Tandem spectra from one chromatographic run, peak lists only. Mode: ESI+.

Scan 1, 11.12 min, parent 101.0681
101.068|100 98.008|33 98.237|5

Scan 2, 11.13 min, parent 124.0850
124.085|100 124.036|27 123.089|7 123.055|3

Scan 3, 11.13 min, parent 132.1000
132.100|100 86.092|80 101.010|12 111.017|8 109.014|5 88.003|5 87.096|5 123.962|4 88.073|4 115.958|4 91.960|3 98.137|2 87.865|2

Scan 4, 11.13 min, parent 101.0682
101.068|100 98.006|30 88.999|17 89.998|11

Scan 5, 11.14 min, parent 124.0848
124.085|100 115.955|4 84.042|3 92.941|2 107.058|2 79.041|2 80.048|2 78.026|1

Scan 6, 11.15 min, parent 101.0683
101.067|100 88.998|4

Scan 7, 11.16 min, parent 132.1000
132.101|100 86.093|90 111.016|14 97.006|6 88.000|5 112.017|5 87.097|4 121.949|4

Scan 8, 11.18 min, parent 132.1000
86.093|100 132.100|98 111.019|8 97.010|6 100.012|6 120.025|5 94.010|5 121.964|4 112.018|3 86.044|3 122.961|3 124.063|3 108.925|3

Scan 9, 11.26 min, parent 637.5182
637.517|100 330.254|4 635.426|4 263.226|3 329.253|3 616.416|3 635.478|3 123.118|3 360.157|3 337.154|3 133.104|3 333.282|3 358.284|2 340.202|2 618.387|2 542.464|2 584.265|2 81.065|2

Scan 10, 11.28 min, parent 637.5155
637.518|100 635.501|6 109.099|5 330.225|5 631.935|5 634.442|5 634.394|4 199.166|4 392.392|4 383.347|4 167.145|3 569.274|3 315.190|3 309.262|3 136.073|3 116.070|3 318.293|3 109.064|3

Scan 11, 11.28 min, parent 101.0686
101.070|100 98.004|13

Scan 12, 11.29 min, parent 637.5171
637.517|100 634.496|5 119.080|3 330.246|3 328.242|3 525.472|3 459.376|3 133.089|3 309.259|2 635.380|2 555.424|2 309.286|2 319.248|2 363.332|2 515.496|2 161.131|2 198.085|2 473.474|2

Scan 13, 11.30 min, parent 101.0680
101.068|100 88.002|11 89.000|9 97.053|5 79.994|5

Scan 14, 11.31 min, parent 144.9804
121.964|100 144.979|37 131.955|13 122.963|6 103.942|5 126.963|4 123.963|4

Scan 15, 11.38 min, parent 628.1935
371.102|100 355.067|48 223.064|42 445.122|34 299.062|31 372.100|30 225.042|27 297.081|27 285.013|19 267.000|18 446.119|16 373.100|15 357.071|14 281.050|12 359.023|11 356.069|9 167.058|7 374.105|7

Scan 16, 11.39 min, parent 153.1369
153.138|100 111.087|4

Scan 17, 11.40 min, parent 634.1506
634.149|100 373.099|19 358.073|16 225.051|12 374.102|12 372.103|11 299.060|10 301.059|10 632.530|9 302.058|8 632.372|8 356.064|7 375.098|7 631.398|7 209.008|7 286.010|7 541.466|6 303.062|6

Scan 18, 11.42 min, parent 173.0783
173.076|100 130.060|33 131.065|12 144.080|9 153.954|7

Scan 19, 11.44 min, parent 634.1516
634.147|100 225.041|16 302.060|15 223.066|14 631.423|13 374.095|12 631.459|12 630.616|11 632.417|10 357.076|10 288.006|9 360.062|9 373.105|9 632.508|9 630.475|9 631.525|9 372.105|9 281.052|8

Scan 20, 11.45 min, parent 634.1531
634.153|100 358.062|38 632.439|38 630.632|35 632.522|34 631.394|33 99.079|29 374.107|26 298.007|20 330.253|20 224.055|19 237.201|19 336.156|19 615.518|18 463.213|18 565.372|17 631.530|17 225.173|17

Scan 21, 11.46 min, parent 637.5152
637.516|100 634.147|20 635.145|19 330.251|8 634.100|5 170.988|5 634.203|5 341.242|4 462.412|4 523.382|4 178.176|3 279.226|3 135.118|3 87.041|3 348.299|3 223.064|3 548.078|3 580.711|3

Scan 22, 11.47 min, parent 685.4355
685.436|100 355.265|11 683.488|10 683.563|9 184.070|6 535.906|5 389.266|5 654.523|5 221.128|4 603.917|4 417.305|4 583.377|4 85.101|4 213.162|4 682.499|4 229.194|3 325.281|3 616.390|3

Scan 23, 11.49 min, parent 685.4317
685.436|100 355.263|17 683.528|15 367.167|8 184.061|8 311.276|7 199.152|7 213.162|6 409.271|6 215.148|6 384.246|6 363.329|6 227.176|6 279.240|6 506.399|6 609.403|6 179.139|5 163.111|5

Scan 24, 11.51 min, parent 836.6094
184.073|100 836.621|38 834.591|28 651.536|19 833.588|18 86.093|15 832.580|14 653.545|12 337.268|7 649.493|7 650.515|7 341.300|6 575.501|5 776.514|5 774.501|5 97.104|5 172.953|5 652.456|5

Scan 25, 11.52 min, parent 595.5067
595.507|100 328.325|13 310.310|10 575.524|8 311.308|7 221.225|6 345.247|6 175.146|6 133.973|6 374.091|5 593.411|5 531.433|5 592.458|5 312.326|5 575.570|5 403.175|4 593.243|4 233.102|4

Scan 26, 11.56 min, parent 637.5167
637.512|100 634.141|16 231.209|11 123.114|10 635.151|10 330.259|8 193.158|7 339.288|7 280.256|7 634.440|7 145.088|6 337.160|6 293.314|6 235.078|5 197.147|5 422.092|5 443.791|5 363.179|5

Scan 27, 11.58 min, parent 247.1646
124.084|100 247.164|31 155.008|21 230.133|14 213.880|8 205.108|6 107.057|5

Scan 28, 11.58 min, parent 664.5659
664.567|100 661.551|12 495.261|11 551.325|10 383.133|10 600.562|10 662.549|9 662.445|9 244.166|8 438.789|8 661.503|7 662.482|7 445.407|7 267.156|7 330.254|7 609.103|7 490.962|7 165.123|6

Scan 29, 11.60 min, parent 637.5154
637.517|100 525.479|12 327.254|9 161.125|7 117.093|6 185.009|6 634.344|6 635.376|6 190.818|6 308.271|6 350.213|5 447.776|5 634.129|5 216.111|5 330.234|5 348.298|5 313.119|5 635.133|5

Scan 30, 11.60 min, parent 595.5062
595.507|100 329.323|10 328.318|8 592.466|7 310.302|5 429.294|5 593.411|5 311.309|5 184.075|4 547.510|4 85.097|4 357.233|4 363.187|4 447.362|4 300.279|4 298.316|3 313.326|3 579.463|3

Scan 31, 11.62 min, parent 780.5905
184.072|100 389.307|16 780.586|13 146.980|6 599.503|5 392.296|5 639.567|5 723.492|4 124.998|4 86.094|3 577.527|2 390.312|2 777.560|2 724.506|2

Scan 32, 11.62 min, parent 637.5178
637.514|100 330.255|16 635.460|9 573.530|8 634.136|7 406.362|7 516.493|6 619.498|6 635.260|6 413.722|6 225.153|6 325.242|6 219.199|6 253.076|6 332.270|6 337.144|6 586.504|6 634.429|6

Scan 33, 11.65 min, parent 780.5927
184.072|100 389.305|11 146.979|10 780.590|10 599.503|6 392.291|5 723.495|5 307.301|4 639.572|3 390.309|3 777.559|2 577.520|2 124.999|2 121.098|2

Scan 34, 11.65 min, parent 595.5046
595.507|100 593.429|7 310.308|6 422.379|6 249.128|5 557.464|5 520.085|5 553.488|5 328.320|5 506.371|5 184.068|4 342.311|4 269.311|4 360.359|4 293.308|4 303.313|4 379.294|4 542.378|4

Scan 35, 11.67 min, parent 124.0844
124.084|100 78.032|2 83.054|1 115.962|1

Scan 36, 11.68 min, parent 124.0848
124.085|100 83.057|3 116.967|2 84.041|2 115.964|2

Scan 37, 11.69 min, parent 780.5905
184.072|100 389.305|17 780.584|16 723.488|7 392.298|7 146.980|6 124.999|5 639.570|4 599.501|4 390.302|3 185.073|3 86.093|2 640.576|2 358.308|2

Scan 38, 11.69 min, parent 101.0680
101.069|100 98.004|35 99.006|16

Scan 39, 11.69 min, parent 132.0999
132.102|100 86.093|58 111.020|13 87.102|9 109.017|8 112.013|6 79.993|6 87.051|5 115.961|4 121.961|4

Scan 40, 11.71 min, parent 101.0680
101.068|100 99.006|16 80.994|15 88.991|15 98.005|13 89.995|11

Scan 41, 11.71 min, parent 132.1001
132.100|100 86.094|75 121.962|11 120.023|8 112.017|7 106.014|7 87.098|7 123.961|5

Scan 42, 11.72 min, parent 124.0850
124.084|100 115.962|4 97.073|2 83.055|2 116.972|2

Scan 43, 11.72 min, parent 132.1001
86.093|100 132.100|70 97.007|7 120.027|6 121.965|6 109.016|5 78.996|5 87.096|4 124.963|4 88.004|3

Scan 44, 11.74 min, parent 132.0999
132.100|100 86.093|80 115.965|6 97.011|6 87.097|3 121.964|3 125.960|2

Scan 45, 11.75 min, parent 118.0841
118.085|100 94.940|6

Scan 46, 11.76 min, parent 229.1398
229.142|100 211.129|27 189.110|10 133.973|9 108.053|8 187.988|8 143.985|8 186.970|8 148.085|8 158.963|7 166.965|6 163.960|5 183.990|4

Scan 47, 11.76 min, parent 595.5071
595.506|100 248.986|10 593.433|8 551.329|8 530.500|7 280.298|7 517.463|7 592.521|6 575.540|6 298.310|6 310.310|5 263.236|5 308.292|5 372.225|5 281.304|5 414.231|5 97.097|4 284.950|4

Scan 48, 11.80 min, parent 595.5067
595.505|100 575.542|16 328.319|10 593.488|8 329.329|8 593.337|7 593.021|7 292.302|7 577.552|6 311.313|6 247.247|5 280.261|5 593.556|5 215.146|5 290.144|5 592.453|5 587.164|4 170.012|4

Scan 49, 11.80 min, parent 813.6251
184.072|100 810.594|36 809.584|15 811.602|14 813.619|10 185.073|7 627.526|7 146.980|5 626.515|4 605.540|3 750.518|3 628.534|3 264.267|3 186.078|3 124.997|3 751.521|2

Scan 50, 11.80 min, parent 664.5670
664.567|100 607.388|23 495.263|22 439.203|17 551.317|13 661.570|13 383.138|12 662.541|12 264.271|11 661.519|10 662.436|9 330.257|7 601.581|7 328.081|7 621.311|7 327.053|7 329.089|6 286.164|6

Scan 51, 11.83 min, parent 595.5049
595.505|100 310.312|12 300.288|7 328.324|6 343.948|6 593.513|6 538.001|6 85.102|5 216.760|5 109.097|5 249.178|5 266.218|5 359.262|5 432.298|5 185.132|4 566.229|4 327.804|4 264.262|4

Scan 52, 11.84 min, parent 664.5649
664.568|100 495.263|13 662.566|8 551.334|8 661.489|8 327.077|7 607.391|6 496.260|6 439.197|6 661.550|6 600.564|5 383.147|5 662.448|5 552.340|4 386.153|4 652.983|4 131.083|4 414.390|4

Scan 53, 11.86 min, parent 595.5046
595.509|100 548.579|9 593.396|8 593.603|8 278.260|7 384.221|7 563.305|7 593.454|7 233.184|7 282.281|7 97.066|7 203.124|6 138.054|6 279.236|6 541.362|6 540.385|6 137.092|6 279.085|6

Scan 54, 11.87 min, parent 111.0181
97.007|100 100.009|23 87.999|18 109.017|17 98.000|11 88.999|11 107.012|8 106.011|7

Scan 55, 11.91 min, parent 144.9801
121.964|100 144.980|57 131.958|16 123.960|16 135.967|7 122.978|6 104.040|5 81.066|3 103.953|3

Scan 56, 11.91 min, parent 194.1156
194.116|100 135.042|23 153.088|6 111.043|6 152.116|5 169.937|4

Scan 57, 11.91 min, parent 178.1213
178.122|100 120.048|5

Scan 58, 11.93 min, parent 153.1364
153.137|100 126.060|8 124.081|5

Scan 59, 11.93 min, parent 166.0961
166.095|100 124.083|31 83.056|17 125.083|16 148.094|15 120.081|12 133.964|12 125.098|11 122.071|10 137.078|7

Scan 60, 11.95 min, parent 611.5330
611.526|100 351.303|22 369.309|21 115.083|15 370.315|10 387.318|10 609.390|10 357.302|8 279.234|8 609.345|7 241.247|7 608.456|6 163.152|6 219.211|6 418.423|6 237.215|6 184.077|6 233.119|6

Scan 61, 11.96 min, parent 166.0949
166.094|100 124.087|37 125.078|17 84.046|12 83.055|9 149.084|7 120.976|7 126.068|6 146.004|6 121.083|6 109.073|6

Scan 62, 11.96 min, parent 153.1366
153.137|100 136.072|7 125.106|5

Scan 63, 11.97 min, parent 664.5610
664.569|100 495.263|19 264.269|16 661.558|13 383.136|13 608.379|9 648.637|9 662.527|9 661.425|8 364.265|8 601.560|8 607.391|8 439.206|7 496.254|7 552.323|7 600.578|6 646.610|6 662.466|6

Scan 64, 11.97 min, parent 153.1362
153.137|100 135.090|7 112.072|6 125.076|6 95.047|4 110.069|3

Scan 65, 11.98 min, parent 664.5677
664.563|100 439.203|15 600.573|12 662.537|10 661.576|10 607.390|9 495.253|9 648.622|9 551.328|8 661.436|7 496.279|7 81.068|6 264.268|5 263.160|4 440.203|4 527.483|4 461.401|4 649.630|4

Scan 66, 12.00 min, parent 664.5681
664.565|100 495.264|18 661.567|17 600.569|16 551.330|12 439.203|11 662.545|11 264.267|10 440.205|9 648.639|8 646.615|7 552.333|7 327.074|7 661.505|6 607.385|6 496.270|6 463.403|6 355.286|5

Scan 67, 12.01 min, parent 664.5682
664.566|100 495.257|11 600.563|11 264.262|11 661.544|9 551.328|9 662.535|7 662.445|6 662.574|6 439.197|6 601.570|5 90.051|5 137.132|4 607.399|4 496.275|4 601.538|4 307.944|4 595.500|4

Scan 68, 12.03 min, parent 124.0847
124.084|100 83.056|1 115.961|1

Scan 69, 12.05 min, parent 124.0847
124.085|100 83.059|2 92.110|1 115.961|1

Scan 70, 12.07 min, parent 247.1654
124.085|100 247.166|27 124.064|12 126.092|10 124.043|9 193.017|9 222.955|9 204.973|8 174.112|4

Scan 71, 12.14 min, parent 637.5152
637.517|100 623.619|13 328.239|11 634.505|11 635.439|11 330.253|9 300.281|8 264.271|7 282.274|7 265.257|6 635.535|6 285.294|6 634.441|6 79.017|6 621.605|6 263.241|5 253.266|5 268.299|5

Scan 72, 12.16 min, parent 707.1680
707.167|100 373.098|17 357.067|15 184.073|15 301.061|14 299.069|11 447.117|10 360.025|10 300.063|10 371.104|8 703.546|8 223.067|8 225.046|7 226.044|7 374.092|7 445.120|7 356.084|6 431.093|6

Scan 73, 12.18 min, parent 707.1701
707.173|100 373.099|21 355.074|20 184.070|19 357.065|17 223.064|15 299.063|12 372.105|11 356.075|10 429.090|10 447.122|10 705.525|10 301.062|9 361.022|9 225.059|8 266.997|8 287.003|8 359.032|8

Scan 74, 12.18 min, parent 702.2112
355.069|100 445.119|83 359.031|82 299.061|71 371.100|60 297.080|59 223.063|57 225.039|40 184.073|34 372.105|29 373.093|29 429.095|28 447.114|28 267.001|26 446.125|23 339.289|21 286.012|21 698.458|21

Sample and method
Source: Mus musculus
Instrument: maXis
Method: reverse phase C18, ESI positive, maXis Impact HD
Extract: ethanol-water (9:1)
Treatment: high-fat diet
Strain: C57Bl/6
Health: NASH, HCC, no IgA
Genotype: Iga knockout
Material: feces
Antibiotics: none
Time: 11 months
Title: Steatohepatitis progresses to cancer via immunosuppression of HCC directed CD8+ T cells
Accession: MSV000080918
